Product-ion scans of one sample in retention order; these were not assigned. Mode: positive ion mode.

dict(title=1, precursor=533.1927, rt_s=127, msms=[
    (104.1076,5),
    (105.1110,1),
    (119.0861,4),
    (120.0897,2),
    (133.0648,1),
    (146.9822,2),
    (161.0963,11),
    (175.1117,5),
    (231.1747,28),
    (328.2934,4),
    (382.1844,100),
    (473.2635,11),
    (474.2679,57),
    (533.1928,63)
])

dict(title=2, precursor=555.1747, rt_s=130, msms=[
    (404.1658,24),
    (553.4031,1),
    (555.1741,100)
])

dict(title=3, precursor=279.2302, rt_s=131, msms=[
    (98.9750,15),
    (121.0311,3),
    (136.9181,3),
    (149.0229,100),
    (158.9949,16),
    (159.0332,9),
    (171.0338,4),
    (173.0559,5),
    (177.0549,2),
    (201.0453,44),
    (205.0848,10),
    (219.0166,8),
    (219.0555,5),
    (277.2152,2)
])

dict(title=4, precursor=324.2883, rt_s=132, msms=[
    (88.1138,2),
    (101.0621,3),
    (113.0667,4),
    (136.1035,3),
    (191.1809,29),
    (203.0831,3),
    (223.1055,8),
    (271.2449,5),
    (279.0821,4),
    (289.1739,4),
    (289.2453,5),
    (289.2562,18),
    (307.2069,4),
    (324.2873,100)
])

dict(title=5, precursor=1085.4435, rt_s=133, msms=[
    (534.1972,3),
    (536.1990,3),
    (553.2562,100),
    (554.2510,1),
    (555.1755,47),
    (555.2482,1),
    (555.2693,1),
    (556.1782,2),
    (557.1806,2),
    (573.4258,4),
    (829.3674,2),
    (829.5524,3),
    (965.6036,2),
    (1085.4493,70)
])

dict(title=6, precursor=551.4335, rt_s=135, msms=[
    (119.0855,4),
    (120.0886,1),
    (161.0954,4),
    (162.0980,2),
    (175.1109,2),
    (231.1740,10),
    (232.1774,10),
    (295.1939,17),
    (382.1834,24),
    (383.1866,67),
    (533.1908,1),
    (534.1952,100),
    (534.2888,11),
    (551.4330,19)
])

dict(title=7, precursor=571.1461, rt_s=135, msms=[
    (133.0874,1),
    (301.2098,1),
    (372.2247,1),
    (420.1450,1),
    (426.1438,2),
    (446.0086,1),
    (453.1834,1),
    (511.1378,1),
    (511.3117,4),
    (511.3301,1),
    (535.3317,2),
    (553.4079,2),
    (554.2216,1),
    (571.1467,100)
])

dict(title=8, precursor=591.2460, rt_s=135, msms=[
    (59.0632,13),
    (119.0898,1),
    (311.2225,1),
    (339.2477,3),
    (531.0989,1),
    (531.1302,1),
    (531.3372,1),
    (532.2720,1),
    (533.3465,1),
    (573.4406,1),
    (574.4522,1),
    (591.2434,100)
])

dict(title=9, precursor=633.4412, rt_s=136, msms=[
    (100.1128,7),
    (101.1093,7),
    (295.1945,5),
    (355.2820,10),
    (377.2003,10),
    (498.1453,11),
    (534.1978,11),
    (534.2925,5),
    (551.4302,6),
    (557.1642,7),
    (571.1845,14),
    (573.4155,87),
    (615.1736,5),
    (616.1765,100)
])

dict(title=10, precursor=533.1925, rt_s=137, msms=[
    (119.0844,9),
    (120.0870,3),
    (133.0627,4),
    (161.0952,9),
    (175.1120,4),
    (231.1739,25),
    (237.1622,4),
    (279.1200,4),
    (382.1842,100),
    (473.2667,6),
    (474.2666,10),
    (477.1793,15),
    (516.3615,3),
    (533.1949,71)
])

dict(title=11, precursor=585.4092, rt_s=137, msms=[
    (59.0619,4),
    (89.0600,14),
    (133.0855,33),
    (134.0893,9),
    (177.1112,18),
    (178.1131,6),
    (221.1397,5),
    (283.1755,4),
    (327.2033,5),
    (328.2080,5),
    (371.2268,80),
    (372.2318,100),
    (567.4066,3),
    (568.4539,22)
])

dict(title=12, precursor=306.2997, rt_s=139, msms=[
    (57.0717,2),
    (63.0457,2),
    (71.0870,2),
    (88.1124,2),
    (89.0612,45),
    (107.0712,100),
    (113.0634,2),
    (219.1739,5),
    (229.1410,2),
    (271.1567,4),
    (289.1379,2),
    (289.2462,3),
    (289.2748,78),
    (306.2995,39)
])

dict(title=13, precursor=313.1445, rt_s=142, msms=[
    (59.0610,3),
    (65.0411,4),
    (91.0545,64),
    (121.0304,2),
    (149.0233,100),
    (157.0880,3),
    (205.0840,28),
    (212.1330,3),
    (228.1453,2),
    (239.0710,2),
    (296.1871,8),
    (296.2155,8),
    (296.2665,3),
    (313.1437,47)
])

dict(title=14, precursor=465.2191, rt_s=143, msms=[
    (193.1003,5),
    (197.0735,6),
    (220.1232,39),
    (223.1521,18),
    (225.0721,5),
    (235.1480,87),
    (237.1619,19),
    (251.1355,5),
    (281.1014,13),
    (313.1361,14),
    (331.1441,100),
    (361.2002,13),
    (361.2137,6),
    (465.2226,39)
])

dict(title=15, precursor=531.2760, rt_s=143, msms=[
    (119.0862,44),
    (133.0649,8),
    (235.1446,3),
    (263.1259,6),
    (279.1227,3),
    (307.1137,5),
    (397.1981,8),
    (411.1791,6),
    (469.3307,1),
    (471.1487,1),
    (471.3096,1),
    (472.3057,8),
    (514.3498,3),
    (531.2725,100)
])

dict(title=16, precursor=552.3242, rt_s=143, msms=[
    (88.1135,17),
    (119.0879,7),
    (184.0762,7),
    (384.1821,15),
    (385.1878,8),
    (455.1382,21),
    (492.2176,8),
    (496.3421,8),
    (511.1928,19),
    (511.2116,11),
    (535.1964,10),
    (535.2877,35),
    (535.4431,16),
    (552.3297,100)
])

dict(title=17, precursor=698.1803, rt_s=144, msms=[
    (133.0844,1),
    (498.1468,3),
    (515.3674,3),
    (521.1413,11),
    (546.3399,1),
    (550.1780,2),
    (583.3909,2),
    (594.1697,20),
    (612.1678,1),
    (638.1561,100),
    (639.3648,2),
    (656.1619,7),
    (656.1857,2),
    (698.1756,59)
])

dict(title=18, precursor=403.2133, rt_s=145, msms=[
    (321.2099,70),
    (343.1991,14),
    (362.2361,7),
    (403.2125,100)
])

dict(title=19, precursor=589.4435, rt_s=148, msms=[
    (59.0637,22),
    (119.0834,1),
    (370.1830,1),
    (371.1812,2),
    (465.2424,1),
    (531.2749,1),
    (547.3556,1),
    (589.4414,100)
])

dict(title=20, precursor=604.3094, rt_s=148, msms=[
    (74.1006,2),
    (104.1088,1),
    (321.2108,4),
    (322.2106,3),
    (341.3116,1),
    (487.2809,11),
    (531.2741,3),
    (542.2542,4),
    (546.3492,24),
    (569.3941,1),
    (602.4520,1),
    (604.3112,100)
])

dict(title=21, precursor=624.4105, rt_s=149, msms=[
    (59.0640,16),
    (184.0720,6),
    (503.2340,7),
    (504.3133,5),
    (506.2849,4),
    (520.2733,5),
    (524.3539,4),
    (524.3728,18),
    (525.3777,28),
    (562.3192,49),
    (606.4136,4),
    (607.3570,3),
    (607.4474,6),
    (624.4128,100)
])

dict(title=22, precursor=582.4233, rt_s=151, msms=[
    (184.0716,9),
    (341.3012,4),
    (393.0905,5),
    (394.0834,6),
    (459.2100,3),
    (459.2244,4),
    (461.2138,6),
    (483.3272,3),
    (506.3565,8),
    (520.2642,17),
    (524.3679,100),
    (526.1674,9),
    (526.1912,16),
    (582.4253,20)
])

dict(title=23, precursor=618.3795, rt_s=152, msms=[
    (88.0776,2),
    (88.1132,21),
    (119.0853,3),
    (263.1308,1),
    (307.1180,1),
    (339.2551,1),
    (340.2576,1),
    (397.1974,1),
    (411.1750,1),
    (531.2739,12),
    (557.1719,1),
    (559.1645,3),
    (583.4211,1),
    (618.3736,100)
])

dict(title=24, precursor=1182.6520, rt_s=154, msms=[
    (487.2756,8),
    (545.3555,1),
    (545.4139,15),
    (546.3534,92),
    (546.4187,13),
    (616.1752,2),
    (617.1804,2),
    (659.2911,2),
    (1182.6549,100)
])

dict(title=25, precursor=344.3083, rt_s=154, msms=[
    (58.0682,3),
    (98.9847,5),
    (152.0616,2),
    (174.9928,8),
    (215.0282,3),
    (228.0846,3),
    (233.0368,3),
    (250.9969,6),
    (268.3009,11),
    (327.0082,13),
    (327.0781,63),
    (327.1989,4),
    (327.2953,3),
    (344.3091,100)
])

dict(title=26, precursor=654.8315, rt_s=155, msms=[
    (337.0232,4),
    (393.0861,4),
    (394.0887,1),
    (469.1181,2),
    (525.1801,12),
    (526.1838,7),
    (581.2425,42),
    (582.2460,30),
    (637.3045,80),
    (638.3082,100),
    (654.8337,1)
])

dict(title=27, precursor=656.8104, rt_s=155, msms=[
    (525.1777,6),
    (526.1895,4),
    (527.1832,7),
    (581.2433,26),
    (582.2432,12),
    (583.2473,38),
    (584.2519,12),
    (616.1761,4),
    (637.3033,79),
    (638.3083,8),
    (639.3119,100),
    (640.3152,39),
    (654.3321,13),
    (656.8092,28)
])

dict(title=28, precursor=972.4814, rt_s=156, msms=[
    (525.1791,2),
    (581.2427,15),
    (582.2460,2),
    (637.3049,100),
    (638.3094,11),
    (654.3320,30),
    (655.3353,3),
    (972.4822,21)
])

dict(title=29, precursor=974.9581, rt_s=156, msms=[
    (525.1812,2),
    (581.2419,15),
    (582.2530,2),
    (637.3032,100),
    (638.3085,17),
    (639.3102,7),
    (640.3109,5),
    (654.3297,17),
    (655.3353,3),
    (656.3393,2),
    (659.2867,74),
    (660.2898,7),
    (966.4432,4),
    (974.9603,53)
])

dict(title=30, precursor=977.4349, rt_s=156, msms=[
    (637.3170,2),
    (638.3173,3),
    (659.2856,100),
    (659.7837,1),
    (660.2825,8),
    (661.3013,1),
    (977.4335,86)
])

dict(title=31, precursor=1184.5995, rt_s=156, msms=[
    (119.0855,3),
    (263.1290,1),
    (307.1174,2),
    (397.2030,6),
    (411.1820,3),
    (531.2742,100),
    (548.3000,14),
    (637.3066,7),
    (654.3320,3),
    (1184.6001,52)
])

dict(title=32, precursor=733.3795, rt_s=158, msms=[
    (97.0770,45),
    (177.1136,3),
    (437.1916,3),
    (547.3559,2),
    (616.1818,8),
    (637.3040,2),
    (659.2778,3),
    (671.3415,3),
    (675.2614,4),
    (692.4118,3),
    (715.1633,2),
    (715.2388,2),
    (716.5326,3),
    (733.3713,100)
])

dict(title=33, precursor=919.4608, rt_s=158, msms=[
    (119.0865,4),
    (263.1276,2),
    (397.1963,3),
    (411.1809,2),
    (531.2735,62),
    (532.2747,5),
    (548.3036,9),
    (581.2421,22),
    (582.2468,12),
    (637.3045,100),
    (638.3080,54),
    (654.3336,17),
    (659.2858,5),
    (919.4566,10)
])

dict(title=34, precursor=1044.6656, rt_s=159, msms=[
    (195.1227,18),
    (391.2802,3),
    (391.3426,51),
    (408.3692,100),
    (531.2701,3),
    (581.2393,8),
    (637.3049,62),
    (654.3301,25),
    (659.2665,3),
    (659.2995,3),
    (660.2879,4),
    (984.5210,36),
    (1027.4878,3),
    (1044.6686,24)
])

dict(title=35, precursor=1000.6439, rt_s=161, msms=[
    (151.0959,60),
    (347.3152,59),
    (364.2269,4),
    (364.3418,100),
    (531.2833,1),
    (546.3388,4),
    (616.1934,1),
    (637.2885,2),
    (637.3069,7),
    (659.2891,20),
    (1000.6511,57)
])

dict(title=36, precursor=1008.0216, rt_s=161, msms=[
    (369.3031,14),
    (369.3167,7),
    (370.3023,100),
    (371.2913,64),
    (637.2838,28),
    (638.3104,28),
    (724.4116,10),
    (725.4224,30),
    (866.0050,44),
    (888.1880,44),
    (1008.0316,71)
])

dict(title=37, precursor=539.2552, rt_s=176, msms=[
    (104.1076,6),
    (159.0779,32),
    (175.0137,8),
    (184.0720,48),
    (185.0737,10),
    (231.0756,8),
    (253.1191,5),
    (483.1889,12),
    (486.3908,5),
    (504.4112,25),
    (521.3555,8),
    (521.3801,23),
    (522.4297,71),
    (539.2527,100)
])

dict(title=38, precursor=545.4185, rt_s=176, msms=[
    (144.9443,1),
    (165.0301,2),
    (183.0425,14),
    (229.0021,31),
    (295.2242,2),
    (361.0966,1),
    (379.1093,10),
    (435.1702,100),
    (528.4052,1),
    (545.4175,55)
])

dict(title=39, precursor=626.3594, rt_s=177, msms=[
    (88.0722,1),
    (88.1128,18),
    (167.0661,2),
    (268.2990,2),
    (433.3608,7),
    (433.3963,2),
    (458.8316,2),
    (506.3001,2),
    (510.2777,2),
    (516.2805,2),
    (531.2821,2),
    (539.2449,4),
    (609.3915,4),
    (626.3569,100)
])

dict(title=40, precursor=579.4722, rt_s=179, msms=[
    (59.0634,38),
    (100.1120,3),
    (119.0828,9),
    (184.0694,3),
    (265.1340,9),
    (279.2228,4),
    (293.2411,4),
    (512.2014,10),
    (519.2418,15),
    (525.4643,8),
    (534.2862,27),
    (543.4753,17),
    (561.3704,5),
    (561.4876,100)
])

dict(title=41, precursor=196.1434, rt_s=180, msms=[
    (69.9634,10),
    (71.9436,10),
    (73.0304,3),
    (112.0510,12),
    (113.9505,100),
    (131.9639,5),
    (133.0685,4),
    (151.0946,5),
    (154.0949,15),
    (154.9766,74),
    (179.0910,8),
    (179.1032,5),
    (179.1239,5),
    (196.1421,26)
])

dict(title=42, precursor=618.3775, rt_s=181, msms=[
    (88.0771,2),
    (88.1134,25),
    (119.0849,2),
    (229.0045,1),
    (307.1260,1),
    (397.2023,2),
    (411.1725,2),
    (435.1715,3),
    (531.2776,11),
    (545.2653,1),
    (545.2863,2),
    (559.1675,8),
    (601.3129,2),
    (618.3694,100)
])

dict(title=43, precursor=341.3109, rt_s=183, msms=[
    (59.0638,26),
    (85.0650,4),
    (102.0926,3),
    (152.0618,3),
    (166.0780,2),
    (209.0823,2),
    (228.0904,2),
    (229.0408,4),
    (254.1540,4),
    (265.0657,2),
    (281.2422,3),
    (323.2250,100),
    (324.1522,3),
    (341.3087,37)
])

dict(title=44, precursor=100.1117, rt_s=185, msms=[
    (53.0407,4),
    (55.0579,89),
    (58.0679,3),
    (59.0647,3),
    (83.0873,86),
    (100.1144,100)
])

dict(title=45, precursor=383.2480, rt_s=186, msms=[
    (323.2254,100),
    (324.2291,3),
    (341.2345,4),
    (383.2514,32)
])

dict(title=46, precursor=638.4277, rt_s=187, msms=[
    (59.0630,21),
    (293.2139,1),
    (294.2064,2),
    (337.2036,1),
    (497.3959,1),
    (526.1876,3),
    (582.2205,1),
    (582.2495,1),
    (582.2863,3),
    (593.3511,4),
    (597.2914,1),
    (621.2938,4),
    (621.3270,3),
    (638.4257,100)
])

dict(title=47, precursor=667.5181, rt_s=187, msms=[
    (309.2082,13),
    (323.2256,62),
    (341.2336,2),
    (382.2594,1),
    (383.2457,6),
    (607.4945,61),
    (665.3778,1),
    (667.5164,100)
])

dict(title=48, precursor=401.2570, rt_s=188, msms=[
    (88.1163,7),
    (312.3180,10),
    (323.2227,100),
    (324.2302,23),
    (341.0878,5),
    (343.1803,8),
    (366.2630,11),
    (383.2086,8),
    (383.2266,6),
    (383.2447,35),
    (383.2728,11),
    (383.3288,11),
    (384.2794,8),
    (401.2530,46)
])

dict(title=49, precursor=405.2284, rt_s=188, msms=[
    (322.2065,1),
    (323.2250,100),
    (341.2382,7),
    (344.9828,1),
    (345.2109,6),
    (345.2259,2),
    (364.2498,15),
    (370.2988,3),
    (387.3226,1),
    (388.1800,2),
    (405.2275,56)
])

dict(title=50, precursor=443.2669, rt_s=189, msms=[
    (309.2102,29),
    (323.2244,100),
    (341.2350,2),
    (353.2343,1),
    (383.2469,24),
    (401.2546,1),
    (443.2638,53)
])

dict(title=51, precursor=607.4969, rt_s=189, msms=[
    (165.0908,2),
    (323.2247,100),
    (341.2364,4),
    (431.3871,1),
    (605.5748,1),
    (607.4956,92)
])

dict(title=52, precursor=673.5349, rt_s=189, msms=[
    (315.2251,1),
    (329.2417,100),
    (367.2818,17),
    (389.2631,6),
    (613.5001,5),
    (673.5331,61)
])

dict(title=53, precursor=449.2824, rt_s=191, msms=[
    (59.0628,4),
    (104.9931,10),
    (137.0175,1),
    (307.2513,4),
    (315.2286,9),
    (367.2822,100),
    (389.2652,31),
    (393.0794,1),
    (407.2659,2),
    (408.3327,2),
    (432.2880,1),
    (432.3335,2),
    (449.2831,45)
])

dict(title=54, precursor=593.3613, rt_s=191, msms=[
    (251.0457,3),
    (307.1054,9),
    (339.2465,12),
    (363.1728,25),
    (367.2789,4),
    (419.2367,18),
    (475.2994,18),
    (475.3707,3),
    (533.3094,3),
    (540.4552,9),
    (558.4498,13),
    (576.3575,13),
    (576.5157,12),
    (593.3614,100)
])

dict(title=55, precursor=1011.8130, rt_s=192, msms=[
    (309.2098,5),
    (383.2447,2),
    (401.2555,2),
    (635.4889,3),
    (653.4903,2),
    (667.5182,95),
    (727.5370,12),
    (951.7239,1),
    (951.7872,3),
    (1011.8098,100)
])

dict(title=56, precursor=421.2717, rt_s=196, msms=[
    (113.0021,18),
    (169.0257,84),
    (198.9569,3),
    (257.0022,5),
    (293.1597,4),
    (298.9236,6),
    (309.2196,4),
    (320.2066,7),
    (334.1924,6),
    (338.9690,7),
    (380.1678,5),
    (404.1421,7),
    (404.1960,3),
    (421.2684,100)
])

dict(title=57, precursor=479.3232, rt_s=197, msms=[
    (59.0638,24),
    (88.0801,5),
    (88.1134,100),
    (89.1164,20),
    (151.0818,1),
    (284.2662,2),
    (349.2394,3),
    (419.2321,2),
    (443.2610,5),
    (461.3847,4),
    (462.4074,2),
    (479.3214,83)
])

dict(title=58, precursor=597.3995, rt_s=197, msms=[
    (203.1436,3),
    (219.1740,100),
    (319.2194,2),
    (524.3069,2),
    (526.4792,1),
    (537.2881,3),
    (544.4748,2),
    (562.4916,10),
    (580.3771,7),
    (580.4844,1),
    (580.5037,3),
    (597.3973,65)
])

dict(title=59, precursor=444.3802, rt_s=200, msms=[
    (59.0627,37),
    (310.2156,29),
    (311.2945,22),
    (315.1822,39),
    (323.2244,38),
    (324.2264,27),
    (363.2955,24),
    (381.3631,26),
    (384.2530,30),
    (391.3530,21),
    (409.3655,48),
    (427.3023,100),
    (427.3385,31),
    (427.3866,40)
])

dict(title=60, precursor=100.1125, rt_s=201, msms=[
    (53.0414,6),
    (54.9021,2),
    (55.0574,100),
    (58.0688,3),
    (59.0639,1),
    (83.0876,72),
    (83.1089,1),
    (100.1144,87)
])

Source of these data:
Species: Homo sapiens
Study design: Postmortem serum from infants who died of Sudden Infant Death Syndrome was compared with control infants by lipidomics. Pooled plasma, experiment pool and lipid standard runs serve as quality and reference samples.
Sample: clinical group: Sudden Infant Death Syndrome; material: postmortem serum; method: positive mode
Title: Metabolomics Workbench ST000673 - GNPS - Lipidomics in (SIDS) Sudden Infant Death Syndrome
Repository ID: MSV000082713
